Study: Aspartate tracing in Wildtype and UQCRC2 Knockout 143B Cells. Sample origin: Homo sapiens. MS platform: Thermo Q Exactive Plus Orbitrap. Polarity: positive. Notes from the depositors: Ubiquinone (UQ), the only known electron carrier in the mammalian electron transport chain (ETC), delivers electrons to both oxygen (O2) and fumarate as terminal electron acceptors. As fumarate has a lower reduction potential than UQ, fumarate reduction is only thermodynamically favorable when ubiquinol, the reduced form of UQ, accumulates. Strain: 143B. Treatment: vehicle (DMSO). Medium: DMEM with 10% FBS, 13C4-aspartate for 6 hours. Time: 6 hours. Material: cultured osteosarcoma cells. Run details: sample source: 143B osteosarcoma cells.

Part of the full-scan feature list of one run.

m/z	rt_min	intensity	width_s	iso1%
145.097	12.70	3.2e4	15	-
143.081	12.70	3.0e4	17	-
90.018	12.73	4.5e4	213	-
163.123	12.73	4.2e4	136	-
140.070	12.73	3.6e4	15	-
124.041	12.75	1.3e5	20	-
103.087	12.75	3.0e4	25	-
206.117	12.78	3.1e4	12	-
214.253	12.78	2.9e4	15	-
367.134	12.80	3.7e5	15	15
286.055	12.80	1.2e5	15	-
326.090	12.80	7.7e4	16	-
555.146	12.80	7.0e4	10	-
171.156	12.80	5.7e4	16	-
442.022	12.80	5.7e4	16	-
325.086	12.80	4.2e4	12	-
212.081	12.80	4.1e4	13	-
348.071	12.80	3.7e4	12	-
407.054	12.80	3.4e4	9	-
304.066	12.83	3.4e5	15	16
360.032	12.83	2.0e5	13	-
276.071	12.83	1.4e5	15	-
194.045	12.83	9.9e4	13	-
385.072	12.83	8.9e4	16	-
212.055	12.83	7.9e4	15	-
111.081	12.83	4.0e4	38	-
264.195	12.83	3.3e4	17	-
241.216	12.83	3.0e4	15	-
238.167	12.83	2.8e4	13	-
115.954	12.83	2.6e4	19	-
258.060	12.85	9.7e4	13	-
366.040	12.85	5.7e4	15	-
214.159	12.87	4.5e4	29	-
220.206	12.87	2.8e4	17	-
185.111	12.90	1.1e5	23	-
221.117	12.90	4.2e4	25	-
118.123	12.90	3.8e4	39	-
160.116	12.90	3.5e4	17	-
212.109	12.90	3.3e4	16	-
215.154	12.92	3.7e5	6	-
198.128	12.92	5.4e4	179	-
200.143	12.92	4.8e4	176	-
183.095	12.92	4.3e4	70	-
97.040	12.92	3.9e4	147	-
294.206	12.92	3.2e4	22	-
274.216	12.95	3.7e4	15	-
126.128	12.97	4.6e4	108	-
91.095	12.97	4.2e4	10	-
127.112	12.97	4.2e4	66	-
251.185	12.97	3.4e4	10	-
223.075	12.97	2.9e4	6	-
171.101	13.00	6.2e4	33	-
220.925	13.00	3.3e4	10	-
82.014	13.02	3.6e5	162	-
200.128	13.02	4.0e4	35	-
174.149	13.02	4.0e4	26	-
129.139	13.02	3.7e4	12	-
198.149	13.04	4.0e4	89	-
211.133	13.04	3.0e4	10	-
74.099	13.07	1.3e5	32	-
352.305	13.07	5.2e4	36	-
364.226	13.07	3.5e4	9	-
123.043	13.07	3.0e4	10	-
119.060	13.09	3.8e4	46	-
287.241	13.09	3.7e4	28	-
181.059	13.12	4.4e4	77	-
166.046	13.12	3.7e4	41	-
342.300	13.12	3.2e4	13	-
160.097	13.14	4.9e4	175	-
537.165	13.14	3.6e4	23	-
283.263	13.14	3.6e4	35	-
150.055	13.14	3.0e4	13	-
158.092	13.16	2.3e5	23	-
197.101	13.16	1.5e5	25	-
386.206	13.16	1.1e5	17	-
238.114	13.16	9.1e4	23	-
146.165	13.16	5.7e4	77	-
219.108	13.19	1.2e5	25	-
137.059	13.19	7.1e4	41	-
157.108	13.19	4.3e4	22	-
137.017	13.19	4.1e4	25	-
93.057	13.19	3.6e4	19	-
187.108	13.19	3.5e4	19	-
207.138	13.19	3.5e4	130	-
99.056	13.19	2.9e4	22	-
80.021	13.19	2.6e4	12	-
94.065	13.21	3.5e5	38	-
130.097	13.21	1.9e5	23	-
294.206	13.21	5.8e4	30	-
221.117	13.21	4.2e4	36	-
185.128	13.21	4.0e4	19	-
262.180	13.21	3.1e4	14	-
295.065	13.21	3.0e4	15	-
136.021	13.24	3.8e5	299	-
137.067	13.24	3.1e5	30	-
252.163	13.24	2.5e5	25	-
176.116	13.24	2.2e5	23	-
177.123	13.24	6.2e4	26	-
98.060	13.24	5.2e4	36	-
173.955	13.24	3.8e4	10	-
192.102	13.24	3.5e4	7	-
143.081	13.24	3.0e4	14	-
179.106	13.26	4.1e4	32	-
90.080	13.26	3.0e4	13	-
137.078	13.29	1.4e5	33	-
127.075	13.29	5.7e4	118	-
259.957	13.29	4.4e4	109	-
101.071	13.29	3.8e4	61	-
164.070	13.29	3.6e4	20	-
164.128	13.29	3.1e4	47	-
102.013	13.31	3.9e4	29	-
252.144	13.31	3.6e4	38	-
198.112	13.31	3.5e4	12	-
137.060	13.33	6.9e4	28	-
137.084	13.33	5.4e4	36	-
137.019	13.33	5.0e4	36	-
127.098	13.33	4.9e4	42	-
226.180	13.33	4.2e4	96	-
332.185	13.33	4.1e4	19	-
122.081	13.33	3.9e4	117	-
111.081	13.33	3.9e4	20	-
137.081	13.36	7.7e4	32	-
137.054	13.36	7.3e4	13	-
418.379	13.36	3.3e4	9	-
188.107	13.36	3.3e4	13	-
137.087	13.38	1.1e5	17	-
157.086	13.38	5.3e4	55	-
164.115	13.38	4.2e4	28	-
304.175	13.38	3.5e4	29	-
344.227	13.41	6.1e4	13	-
205.004	13.41	5.4e4	86	-
134.097	13.41	3.3e4	28	-
335.278	13.41	2.8e4	7	-
252.664	13.43	6.7e4	29	-
92.058	13.43	3.7e4	33	-
177.091	13.43	3.5e4	9	-
166.107	13.43	3.5e4	31	-
214.180	13.45	4.3e4	66	-
184.133	13.45	3.5e4	29	-
235.080	13.45	3.3e4	20	-
115.954	13.48	4.1e4	16	-
160.116	13.48	3.5e4	44	-
237.185	13.48	3.2e4	17	-
238.167	13.50	3.6e4	13	-
212.085	13.53	8.8e4	32	-
243.185	13.53	4.6e4	13	-
274.216	13.53	4.0e4	13	-
214.159	13.53	3.5e4	9	-
79.042	13.53	3.5e4	45	-
173.165	13.53	3.3e4	32	-
274.056	13.53	3.1e4	12	-
388.253	13.53	3.1e4	13	-
200.128	13.53	2.9e4	15	-
332.040	13.53	2.3e4	9	-
206.154	13.55	4.7e4	281	-
115.131	13.55	4.0e4	57	-
211.169	13.55	3.9e4	12	-
429.278	13.55	3.4e4	16	-
134.060	13.58	4.5e4	65	-
192.102	13.58	3.7e4	58	-
99.092	13.58	3.7e4	112	-
418.379	13.58	3.1e4	34	-
280.104	13.58	2.3e4	15	-
685.202	13.60	4.9e4	136	-
124.041	13.62	1.6e5	19	-
197.117	13.62	3.7e4	33	-
176.093	13.62	3.6e4	68	-
227.200	13.62	3.6e4	48	-
185.111	13.65	1.9e5	6	-
105.954	13.65	6.4e4	38	-
211.133	13.65	4.1e4	12	-
127.123	13.65	3.7e4	49	-
177.091	13.65	3.5e4	7	-
103.087	13.65	3.0e4	7	-
185.077	13.65	2.7e4	12	-
189.135	13.67	7.0e4	25	-
91.095	13.67	4.1e4	38	-
101.071	13.67	3.5e4	10	-
99.056	13.70	3.6e4	15	-
126.128	13.70	3.6e4	32	-
123.051	13.70	3.5e4	16	-
173.074	13.70	3.5e4	17	-
197.153	13.70	3.1e4	12	-
295.226	13.70	3.1e4	9	-
612.181	13.72	3.2e4	25	-
129.139	13.72	2.5e4	10	-
102.055	13.75	4.0e4	51	-
204.007	13.75	3.9e4	20	-
183.028	13.75	3.5e4	31	-
90.080	13.75	3.2e4	28	-
216.123	13.77	4.2e4	20	-
137.025	13.77	3.4e4	15	-
138.103	13.77	3.1e4	12	-
219.174	13.77	3.0e4	10	-
294.206	13.77	3.0e4	13	-
158.165	13.79	4.2e4	20	-
262.180	13.79	3.3e4	20	-
238.167	13.79	3.3e4	15	-
322.992	13.82	3.9e4	28	-
181.086	13.82	3.2e4	17	-
140.986	13.82	2.7e4	19	-
199.170	13.84	5.0e4	119	-
332.185	13.84	3.8e4	34	-
134.117	13.84	3.1e4	12	-
182.154	13.84	2.9e4	20	-
89.025	13.84	2.8e4	19	-
144.927	13.84	2.4e4	13	-
243.185	13.87	8.2e4	6	-
252.144	13.87	3.1e4	50	-
214.253	13.87	2.9e4	13	-
185.128	13.87	2.8e4	16	-
260.997	13.89	4.9e4	35	-
429.278	13.89	3.7e4	34	-
166.046	13.89	3.5e4	20	-
177.091	13.89	3.3e4	13	-
235.117	13.89	3.0e4	26	-
100.040	13.89	2.8e4	7	-
140.004	13.92	5.2e4	178	-
335.279	13.92	3.8e4	106	-
122.060	13.92	3.2e4	9	-
175.112	13.92	2.8e4	20	-
391.283	13.92	2.7e4	13	-
235.080	13.92	2.5e4	12	-
227.127	13.94	4.8e4	264	-
185.082	13.94	4.3e4	68	-
214.159	13.94	3.8e4	19	-
316.284	13.94	3.7e4	19	-
164.930	13.94	3.6e4	39	-
162.091	13.94	3.4e4	13	-
225.185	13.94	2.7e4	26	-
204.123	13.96	4.5e4	60	-
199.133	13.96	4.2e4	52	-
282.279	13.96	4.0e4	61	-
233.967	13.96	3.3e4	9	-
274.057	13.96	3.2e4	10	-
79.042	13.96	2.9e4	22	-
181.059	13.99	3.3e4	47	-
241.952	13.99	2.8e4	10	-
344.227	14.01	4.4e4	96	-
211.096	14.01	3.3e4	60	-
206.190	14.01	3.2e4	7	-
295.226	14.01	3.1e4	13	-
193.159	14.01	2.3e4	9	-
88.073	14.04	8.7e4	58	-
140.070	14.04	3.8e4	71	-
220.925	14.04	3.3e4	70	-
134.100	14.04	3.1e4	12	-
210.149	14.04	3.0e4	26	-
166.107	14.06	2.9e4	22	-
686.200	14.06	2.9e4	10	-
143.081	14.06	2.7e4	15	-
280.263	14.09	3.2e4	42	-
269.247	14.09	3.2e4	28	-
200.143	14.11	4.5e4	150	-
165.102	14.11	3.5e4	13	-
125.060	14.11	3.0e4	18	-
399.250	14.11	2.8e4	7	-
219.174	14.11	2.6e4	6	-
255.195	14.13	4.2e4	53	-
157.097	14.13	3.4e4	10	-
263.081	14.13	3.0e4	32	-
402.320	14.13	2.8e4	12	-
284.294	14.16	4.8e4	51	-
237.185	14.16	3.6e4	38	-
169.122	14.16	3.2e4	47	-
225.148	14.16	3.1e4	15	-
358.233	14.16	3.0e4	13	-
161.081	14.16	3.0e4	23	-
212.108	14.18	3.8e4	44	-
197.153	14.18	3.2e4	15	-
173.074	14.23	3.7e4	80	-
102.055	14.23	3.1e4	19	-
123.060	14.23	2.6e4	32	-
204.007	14.26	3.2e4	12	-
99.056	14.28	4.2e4	28	-
241.216	14.28	3.6e4	64	-
274.216	14.28	3.4e4	34	-
103.087	14.28	2.9e4	15	-
200.128	14.30	4.2e4	41	-
126.128	14.30	3.9e4	55	-
164.128	14.30	3.8e4	7	-
166.107	14.30	3.5e4	6	-
225.185	14.30	2.8e4	12	-
115.075	14.30	2.7e4	15	-
162.091	14.33	3.8e4	20	-
244.190	14.33	3.3e4	9	-
322.992	14.33	3.1e4	16	-
537.164	14.33	2.9e4	13	-
179.106	14.35	3.7e4	50	-
205.004	14.35	3.7e4	74	-
173.156	14.35	3.6e4	73	-
300.216	14.38	2.5e4	7	-
171.156	14.40	6.0e4	25	-
185.128	14.40	3.2e4	54	-
90.080	14.40	3.2e4	16	-
155.990	14.43	3.5e4	31	-
251.185	14.45	4.1e4	16	-
101.096	14.45	3.0e4	13	-
220.169	14.45	2.9e4	18	-
177.127	14.47	4.5e4	163	-
213.148	14.47	3.5e4	20	-
612.182	14.47	2.9e4	10	-
171.101	14.50	5.3e4	31	-
195.101	14.50	3.3e4	16	-
352.305	14.50	3.3e4	57	-
159.157	14.50	3.3e4	42	-
197.117	14.52	3.5e4	45	-
167.118	14.52	3.0e4	16	-
89.025	14.52	2.8e4	19	-
221.153	14.55	2.8e4	13	-
157.079	14.57	2.8e5	7	-
136.087	14.57	3.5e4	9	-
295.226	14.60	3.8e4	73	-
137.025	14.60	3.5e4	41	-
283.190	14.60	3.2e4	32	-
211.133	14.60	3.2e4	26	-
161.081	14.60	2.6e4	12	-
221.117	14.62	4.1e4	48	-
364.226	14.62	3.6e4	9	-
282.154	14.62	3.0e4	19	-
105.034	14.62	2.9e4	12	-
140.986	14.62	2.7e4	10	-
120.024	14.62	2.6e4	12	-
316.284	14.65	3.3e4	28	-
89.082	14.65	2.6e4	15	-
166.046	14.67	4.3e4	16	-
212.108	14.67	3.3e4	20	-
686.200	14.67	3.0e4	9	-
171.101	14.69	4.9e4	19	-
124.052	14.69	4.8e4	208	-
199.133	14.69	4.0e4	32	-
332.185	14.72	3.3e4	29	-
99.044	14.72	3.0e4	9	-
236.957	14.74	3.8e4	22	-
169.122	14.74	3.6e4	23	-
281.247	14.77	3.6e4	79	-
119.040	14.77	3.3e4	15	-
159.149	14.77	2.4e4	10	-
178.086	14.79	3.1e4	39	-
537.165	14.79	3.1e4	23	-
207.138	14.79	3.0e4	15	-
215.153	14.82	2.8e5	12	-
243.185	14.82	5.9e4	29	-
183.075	14.82	4.9e4	9	-
115.131	14.82	4.0e4	54	-
141.138	14.82	3.8e4	39	-
198.112	14.82	3.2e4	48	-
179.106	14.82	3.1e4	26	-
200.128	14.82	2.9e4	12	-
210.149	14.82	2.8e4	29	-
214.159	14.82	2.8e4	26	-
183.138	14.82	2.7e4	10	-
124.041	14.84	1.6e5	29	-
173.156	14.84	3.9e4	28	-
219.174	14.84	3.2e4	16	-
159.065	14.84	3.1e4	23	-
252.144	14.84	3.0e4	9	-
82.066	14.86	3.2e4	35	-
444.404	14.86	2.8e4	15	-
282.279	14.89	3.4e4	41	-
274.216	14.89	3.2e4	26	-
153.102	14.89	3.2e4	16	-
183.028	14.89	3.1e4	22	-
74.099	14.91	1.8e5	15	-
198.128	14.91	4.1e4	96	-
164.115	14.91	3.8e4	38	-
237.184	14.91	3.7e4	60	-
418.379	14.91	3.7e4	64	-
251.185	14.91	3.5e4	22	-
391.283	14.91	3.1e4	13	-
123.060	14.91	2.8e4	19	-
259.956	14.91	2.8e4	25	-
91.029	14.94	4.1e4	73	-
166.046	14.94	3.9e4	17	-
201.123	14.94	3.4e4	74	-
206.117	14.94	3.1e4	12	-
145.097	14.94	2.8e4	10	-
229.143	14.94	2.6e4	19	-
429.278	14.96	4.1e4	77	-
102.055	14.96	4.1e4	32	-
352.305	14.96	3.7e4	47	-
612.181	14.96	3.7e4	16	-
91.095	14.96	3.5e4	45	-
127.123	14.96	3.2e4	31	-
90.018	14.99	4.3e4	58	-
115.954	14.99	3.8e4	117	-
227.154	14.99	3.7e4	50	-
176.093	14.99	3.1e4	7	-
686.200	14.99	2.9e4	7	-
79.055	14.99	2.8e4	10	-
90.080	15.01	3.2e4	35	-
188.107	15.03	4.0e4	20	-
177.091	15.03	3.8e4	127	-
212.128	15.03	3.1e4	9	-
211.133	15.03	2.8e4	15	-
105.034	15.06	3.2e4	6	-
111.117	15.06	3.0e4	20	-
220.169	15.06	2.9e4	25	-
177.086	15.06	2.9e4	10	-
444.404	15.08	3.3e4	7	-
